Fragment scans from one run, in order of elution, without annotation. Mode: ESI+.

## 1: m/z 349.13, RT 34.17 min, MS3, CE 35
- strong (above 25% of base peak): 202.0892, 229.1570, 331.1361
- weak (below 25%): 129.8562, 156.0801, 173.1242, 203.2142, 258.5638, 295.3164, 313.3537

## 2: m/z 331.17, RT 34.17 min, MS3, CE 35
- strong (above 25% of base peak): 257.0944, 258.1780, 285.1288
- weak (below 25%): 188.1424, 195.1421, 212.2024, 215.1427, 225.1230, 228.9788, 243.0215, 269.2316, 287.2735, 313.2238, 322.2885

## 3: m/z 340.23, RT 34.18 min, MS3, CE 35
- strong (above 25% of base peak): 331.3317
- weak (below 25%): 318.9690, 322.3544

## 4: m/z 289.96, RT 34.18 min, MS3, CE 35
- strong (above 25% of base peak): 127.1003, 136.1180, 175.9710, 253.8799
- weak (below 25%): 151.9127, 208.2163

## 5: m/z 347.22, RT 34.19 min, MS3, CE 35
- strong (above 25% of base peak): 329.1948
- weak (below 25%): 229.1784, 245.1926, 255.9404, 270.0673, 274.0734, 283.2237, 285.0050, 301.2208, 311.2134, 330.1647

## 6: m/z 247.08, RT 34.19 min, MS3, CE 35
- strong (above 25% of base peak): 229.0715
- weak (below 25%): 144.0240, 201.4305, 202.0708, 230.2178

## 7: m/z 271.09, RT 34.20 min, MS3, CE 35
- strong (above 25% of base peak): 175.2701, 192.9182, 197.3217, 203.1544, 227.2361, 240.9128, 253.1246

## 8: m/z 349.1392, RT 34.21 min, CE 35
- strong (above 25% of base peak): 331.1976
- weak (below 25%): 210.0859, 258.2229, 276.2095, 340.2941

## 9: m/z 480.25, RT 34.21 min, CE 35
- strong (above 25% of base peak): 396.2358, 462.2319
- weak (below 25%): 318.0629, 426.2607, 444.2257

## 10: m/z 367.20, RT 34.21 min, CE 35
- strong (above 25% of base peak): 229.0926, 247.0917, 271.1538, 331.2109, 349.1854, 350.2882
- weak (below 25%): 188.1241, 205.0078, 230.1439, 276.0719, 296.2853, 301.1384, 313.1862, 332.1579

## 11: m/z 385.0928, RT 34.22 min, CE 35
- strong (above 25% of base peak): 276.9576, 294.8232, 324.9301, 348.9323, 366.9782
- weak (below 25%): 265.3223, 313.0555, 336.7145, 342.0471, 368.1206

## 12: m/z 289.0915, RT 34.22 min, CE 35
- strong (above 25% of base peak): 126.9731, 252.9949, 271.0262
- weak (below 25%): 98.9635, 168.9418, 208.0175, 211.0282, 223.0837, 225.0442, 229.1167, 243.0818, 261.0403, 279.9565

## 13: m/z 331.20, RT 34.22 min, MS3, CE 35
- strong (above 25% of base peak): 285.2528, 313.2249
- weak (below 25%): 167.9209, 182.3218, 188.1930, 196.1920, 212.1545, 215.1124, 230.0932, 243.0858, 257.1108, 258.1268, 269.2040, 286.3696

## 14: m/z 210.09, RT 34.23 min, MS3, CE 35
- strong (above 25% of base peak): 182.0139, 192.1312
- weak (below 25%): 165.1070, 167.1835, 193.0255

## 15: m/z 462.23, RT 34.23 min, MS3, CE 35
- strong (above 25% of base peak): 396.3048, 426.3081
- weak (below 25%): 285.0140, 345.3240, 408.5170, 416.2107, 419.5357, 444.2497, 445.3123

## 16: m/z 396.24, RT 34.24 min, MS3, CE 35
- strong (above 25% of base peak): 279.1656, 283.1613
- weak (below 25%): 251.1085, 360.4418, 378.2061

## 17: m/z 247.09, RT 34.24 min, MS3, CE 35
- strong (above 25% of base peak): 229.0520
- weak (below 25%): 144.1418, 202.0576, 230.1296

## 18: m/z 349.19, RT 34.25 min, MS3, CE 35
- strong (above 25% of base peak): 331.1770
- weak (below 25%): 173.1661, 201.9617, 216.9352, 229.1121, 254.0574, 258.0787, 270.2423, 271.0968, 276.2382, 303.3520, 313.1501, 321.2408, 332.2396

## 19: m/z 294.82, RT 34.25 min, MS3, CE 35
- strong (above 25% of base peak): 265.0211, 276.9439
- weak (below 25%): 266.3163, 272.5126

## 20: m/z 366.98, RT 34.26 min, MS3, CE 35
- strong (above 25% of base peak): 349.0701
- weak (below 25%): 222.9757, 259.2414, 261.2273, 276.6931, 300.8180, 330.8223, 337.0020, 348.2788

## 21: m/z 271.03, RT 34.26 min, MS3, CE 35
- strong (above 25% of base peak): 217.0970, 235.1014, 253.0333
- weak (below 25%): 96.7006, 111.1212, 127.1075, 160.9746, 190.2099, 207.1964, 211.0579, 227.0396, 229.0675, 242.9421

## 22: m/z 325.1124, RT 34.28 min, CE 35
- strong (above 25% of base peak): 268.1382, 288.9464
- weak (below 25%): 144.9133, 162.8039, 252.9973, 269.2304, 271.0569, 288.1707, 306.9826

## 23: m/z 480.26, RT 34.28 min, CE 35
- strong (above 25% of base peak): 396.2108, 462.2426
- weak (below 25%): 318.1262, 426.3131, 444.2989

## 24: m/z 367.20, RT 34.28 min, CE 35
- strong (above 25% of base peak): 204.8366, 229.0851, 247.1549, 271.1452, 276.1643, 331.1915, 349.1653
- weak (below 25%): 186.8920, 202.1420, 230.1276, 254.1978, 296.1739, 313.2575, 350.2280

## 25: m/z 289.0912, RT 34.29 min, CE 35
- strong (above 25% of base peak): 127.0345, 271.1666, 280.0416
- weak (below 25%): 182.9889, 200.0043, 203.2160, 211.1493, 235.1549, 241.0337, 243.2572, 253.0240, 261.0262

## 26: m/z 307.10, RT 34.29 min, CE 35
- strong (above 25% of base peak): 145.1558, 289.0380
- weak (below 25%): 109.0075, 180.8199, 210.9384, 229.1357, 230.9261, 241.1667, 247.2418, 261.0642, 263.1596, 264.8383, 269.7071, 279.0984

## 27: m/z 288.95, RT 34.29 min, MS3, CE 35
- strong (above 25% of base peak): 150.8614, 223.3224, 271.1004
- weak (below 25%): 145.0423, 152.6529, 199.1304

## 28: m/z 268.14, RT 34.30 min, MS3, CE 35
- strong (above 25% of base peak): 212.0751
- weak (below 25%): 252.2896

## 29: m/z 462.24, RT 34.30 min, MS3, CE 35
- strong (above 25% of base peak): 396.2205, 426.3508
- weak (below 25%): 408.3112, 444.2867

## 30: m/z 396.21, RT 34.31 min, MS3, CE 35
- strong (above 25% of base peak): 251.2022, 279.0379, 283.2202
- weak (below 25%): 297.1634, 360.2500, 378.2605

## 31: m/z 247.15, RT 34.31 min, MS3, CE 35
- strong (above 25% of base peak): 229.1261
- weak (below 25%): 144.1270, 230.2076

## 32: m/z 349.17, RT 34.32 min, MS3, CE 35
- strong (above 25% of base peak): 202.1339, 331.1440
- weak (below 25%): 156.0609, 187.2925, 229.0573, 254.4051, 267.1664, 276.2092, 301.3712, 303.1732, 304.3371, 312.9766, 321.3104, 332.2003

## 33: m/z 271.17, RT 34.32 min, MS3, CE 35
- strong (above 25% of base peak): 253.0902
- weak (below 25%): 127.0049, 147.0237, 160.9427, 169.0279, 180.9870, 189.0685, 199.1950, 207.0136, 211.1900, 211.8926, 229.9977, 235.2820, 240.9485

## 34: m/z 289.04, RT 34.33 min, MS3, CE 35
- strong (above 25% of base peak): 222.8752, 229.2315, 247.3143, 260.4356, 261.2114, 270.8495
- weak (below 25%): 144.8532, 191.1703, 245.0067, 258.9368

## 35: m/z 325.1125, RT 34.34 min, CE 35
- strong (above 25% of base peak): 268.1688, 269.2486, 288.8003
- weak (below 25%): 126.9527, 144.9121, 162.9116, 253.0256, 258.9221, 271.0141, 307.0359

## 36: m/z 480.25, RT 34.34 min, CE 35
- strong (above 25% of base peak): 396.2229, 462.2676
- weak (below 25%): 426.2263, 444.2045

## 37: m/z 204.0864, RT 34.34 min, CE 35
- strong (above 25% of base peak): 113.9121, 126.0244, 137.9752, 168.0209, 186.0731
- weak (below 25%): 96.0175, 143.9770, 150.0530, 155.9807, 162.0275

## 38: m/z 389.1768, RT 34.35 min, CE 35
- strong (above 25% of base peak): 227.0844, 299.2667, 329.3270
- weak (below 25%): 269.1036, 371.2525

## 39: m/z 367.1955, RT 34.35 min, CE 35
- strong (above 25% of base peak): 187.0765, 204.8415, 229.0384, 247.0287, 349.1381
- weak (below 25%): 151.1518, 249.0613, 258.2304, 271.0864, 276.1403, 277.0127, 296.1805, 331.1109, 350.2517

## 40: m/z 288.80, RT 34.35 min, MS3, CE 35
- strong (above 25% of base peak): 225.1331, 252.9213

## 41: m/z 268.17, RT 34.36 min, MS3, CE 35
- strong (above 25% of base peak): 212.1251
- weak (below 25%): 252.2191

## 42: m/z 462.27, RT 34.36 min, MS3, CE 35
- strong (above 25% of base peak): 396.2545, 426.2126
- weak (below 25%): 318.1821, 408.1379, 444.4584

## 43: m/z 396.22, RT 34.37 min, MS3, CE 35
- strong (above 25% of base peak): 251.2331, 279.0709, 283.1507
- weak (below 25%): 328.4142, 360.2141, 378.2509

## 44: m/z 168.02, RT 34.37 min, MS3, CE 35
- strong (above 25% of base peak): 110.0190, 126.0271, 126.9418, 137.9852, 150.0598
- weak (below 25%): 93.8499, 108.0126, 122.0692, 125.2511

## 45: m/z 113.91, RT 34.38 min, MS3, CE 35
- strong (above 25% of base peak): 95.9460

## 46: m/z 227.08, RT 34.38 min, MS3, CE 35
- strong (above 25% of base peak): 209.2119

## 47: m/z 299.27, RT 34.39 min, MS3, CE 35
- strong (above 25% of base peak): 227.1930, 269.2198
- weak (below 25%): 208.8560, 270.2740, 281.1769

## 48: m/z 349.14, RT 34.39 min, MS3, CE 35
- strong (above 25% of base peak): 245.3132, 331.1837
- weak (below 25%): 186.9653, 202.0770, 231.2574, 254.1283, 275.1177, 289.0203, 296.0654, 313.1902, 319.0714, 321.0853, 332.2460, 334.1557

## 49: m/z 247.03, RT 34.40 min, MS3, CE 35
- strong (above 25% of base peak): 229.1219
- weak (below 25%): 143.9055, 219.1196, 230.2318, 235.6204

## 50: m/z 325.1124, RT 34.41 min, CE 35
- strong (above 25% of base peak): 268.1764, 269.2101, 270.9716, 289.0357
- weak (below 25%): 126.9158, 144.9276, 162.8858, 247.0184, 252.9202, 258.7954, 307.0152, 308.2202

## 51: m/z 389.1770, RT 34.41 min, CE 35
- strong (above 25% of base peak): 227.0909, 299.2108
- weak (below 25%): 228.1125, 269.1739, 329.1865, 371.2820

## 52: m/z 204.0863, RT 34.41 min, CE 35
- strong (above 25% of base peak): 114.0099, 138.0449, 167.9935, 186.0840
- weak (below 25%): 95.9265, 125.9235, 144.0483, 150.0502, 156.0385

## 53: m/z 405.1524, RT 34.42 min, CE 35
- strong (above 25% of base peak): 384.9923, 387.3484, 396.3643
- weak (below 25%): 198.2505, 244.1592, 246.2304, 284.7007, 309.0555, 315.1717, 324.2949, 351.0585, 360.9044, 366.9766, 369.1930

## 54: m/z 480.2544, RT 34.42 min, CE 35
- strong (above 25% of base peak): 397.2333, 463.3013
- weak (below 25%): 319.2437, 396.2751, 427.2411, 445.2941, 462.3119

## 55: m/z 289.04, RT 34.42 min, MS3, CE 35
- strong (above 25% of base peak): 122.7086, 127.0482, 253.2519
- weak (below 25%): 171.2238, 215.3084, 258.7868, 271.2491

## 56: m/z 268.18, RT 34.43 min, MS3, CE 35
- strong (above 25% of base peak): 212.0964
- weak (below 25%): 65.0928

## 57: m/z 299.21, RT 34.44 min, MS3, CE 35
- strong (above 25% of base peak): 227.1916, 269.0953, 281.3028
- weak (below 25%): 201.0766, 208.7065, 218.0139, 225.3907

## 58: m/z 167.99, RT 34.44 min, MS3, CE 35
- strong (above 25% of base peak): 109.9802, 126.0170, 149.9855
- weak (below 25%): 122.0860, 124.1112, 126.8685, 137.9816

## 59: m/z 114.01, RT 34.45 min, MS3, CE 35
- strong (above 25% of base peak): 95.8031

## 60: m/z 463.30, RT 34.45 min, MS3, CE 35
- strong (above 25% of base peak): 397.3261, 427.2746
- weak (below 25%): 396.3954, 409.4531, 445.3281

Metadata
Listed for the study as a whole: food metagenome, blank sample
Acquired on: LTQ-FT (Thermo Fisher Scientific)
Sample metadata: food: Honey; organism: food metagenome
Data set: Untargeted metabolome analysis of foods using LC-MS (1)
